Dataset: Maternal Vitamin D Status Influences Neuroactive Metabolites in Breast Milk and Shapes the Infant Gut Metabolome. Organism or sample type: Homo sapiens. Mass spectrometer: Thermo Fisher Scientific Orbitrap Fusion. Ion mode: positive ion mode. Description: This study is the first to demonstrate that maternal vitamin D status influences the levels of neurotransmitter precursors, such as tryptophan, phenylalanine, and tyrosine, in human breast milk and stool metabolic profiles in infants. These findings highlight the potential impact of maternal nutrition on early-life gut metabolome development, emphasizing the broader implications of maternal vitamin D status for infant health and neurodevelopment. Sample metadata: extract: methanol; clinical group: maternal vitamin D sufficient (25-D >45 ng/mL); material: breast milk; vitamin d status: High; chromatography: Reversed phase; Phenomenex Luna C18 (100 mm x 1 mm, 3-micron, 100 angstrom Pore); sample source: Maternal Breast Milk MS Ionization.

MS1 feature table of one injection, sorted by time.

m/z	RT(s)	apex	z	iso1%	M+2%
371.340	1119	1.9e4	-	-	-
333.263	1120	4.1e4	1	26	-
279.232	1120	1.7e4	-	-	-
371.366	1120	1.7e4	-	-	-
315.253	1120	1.2e4	-	-	-
297.242	1120	2.4e4	1	27	-
372.303	1122	1.9e4	-	-	-
186.185	1123	1.8e4	-	-	-
165.983	1124	2.8e4	-	-	-
215.978	1124	1.7e4	-	-	-
225.112	1124	1.3e4	-	-	-
371.403	1125	1.4e4	-	-	-
372.304	1126	1.8e4	-	-	-
369.319	1127	1.3e4	-	-	-
190.134	1128	9.2e4	1	13	-
134.071	1128	1.2e4	-	-	-
153.127	1129	1.5e4	-	-	-
257.071	1132	7.5e4	-	-	-
286.069	1132	3.5e4	-	-	-
281.095	1132	2.4e4	-	-	-
125.986	1132	1.9e4	-	-	-
335.048	1132	1.3e4	-	-	-
298.097	1132	1.2e4	-	-	-
284.098	1132	1.2e4	-	-	-
371.301	1132	7.1e4	-	-	-
167.013	1133	2.4e4	-	-	-
381.180	1133	1.6e4	-	-	-
484.984	1133	1.5e4	-	-	-
283.070	1134	2.0e4	-	-	-
112.520	1134	1.2e4	-	-	-
283.095	1134	8.5e4	-	-	-
326.092	1134	2.0e4	-	-	-
145.101	1134	1.3e4	-	-	-
409.271	1135	3.3e4	-	-	-
369.319	1135	1.5e4	-	-	-
172.170	1138	2.4e4	-	-	-
213.149	1138	1.2e4	-	-	-
371.340	1139	2.1e4	-	-	-
226.123	1140	1.9e4	-	-	-
372.304	1141	1.5e4	-	-	-
371.400	1144	1.3e4	-	-	-
243.084	1144	1.2e4	-	-	-
112.520	1146	1.3e4	-	-	-
198.185	1147	2.5e4	-	-	-
273.206	1147	1.4e4	-	-	-
331.248	1148	5.7e4	-	-	-
223.096	1148	4.1e4	1	14	-
126.972	1148	2.0e4	-	-	-
368.019	1148	1.3e4	-	-	-
545.954	1148	1.2e4	-	-	-
372.304	1149	1.8e4	-	-	-
177.055	1149	5.2e4	-	-	-
295.227	1149	2.9e4	1	22	-
165.983	1150	2.8e4	-	-	-
371.402	1150	1.3e4	-	-	-
313.237	1150	3.6e4	-	-	-
371.263	1152	1.5e4	-	-	-
371.301	1154	8.7e4	1	21	-
371.268	1154	1.2e4	-	-	-
371.227	1156	1.7e4	-	-	-
371.364	1157	1.9e4	-	-	-
309.170	1160	1.4e4	-	-	-
251.201	1162	2.9e4	-	-	-
371.278	1162	1.3e4	-	-	-
224.118	1163	1.3e4	-	-	-
249.185	1163	1.9e4	-	-	-
147.065	1165	9.1e4	-	-	-
179.143	1165	1.4e4	-	-	-
516.237	1166	2.2e4	1	37	-
256.146	1166	2.1e4	-	-	-
100.014	1167	1.3e4	-	-	-
112.520	1167	1.3e4	-	-	-
372.304	1167	2.1e4	-	-	-
371.340	1168	1.9e4	-	-	-
371.366	1168	1.8e4	-	-	-
201.976	1168	1.4e4	-	-	-
369.319	1170	1.4e4	-	-	-
333.167	1170	1.3e4	-	-	-
179.107	1170	4.3e4	1	14	-
255.195	1173	1.2e4	-	-	-
371.263	1174	1.6e4	-	-	-
371.287	1174	1.5e4	-	-	-
252.123	1175	3.6e4	-	-	-
332.999	1176	3.1e4	-	-	-
233.992	1176	2.2e4	-	-	-
371.368	1176	1.9e4	-	-	-
232.994	1176	1.6e4	-	-	-
376.060	1176	1.2e4	-	-	-
371.301	1177	8.9e4	-	-	-
251.000	1177	7.4e4	1	9	65
372.066	1177	3.5e4	-	-	-
374.063	1177	3.5e4	-	-	-
174.992	1177	1.3e4	-	-	-
473.927	1178	1.5e4	-	-	-
471.930	1178	1.5e4	-	-	-
350.987	1178	1.3e4	-	-	-
348.990	1178	1.3e4	-	-	-
332.005	1179	3.0e4	-	-	-
372.303	1179	2.1e4	-	-	-
371.265	1180	2.0e4	-	-	-
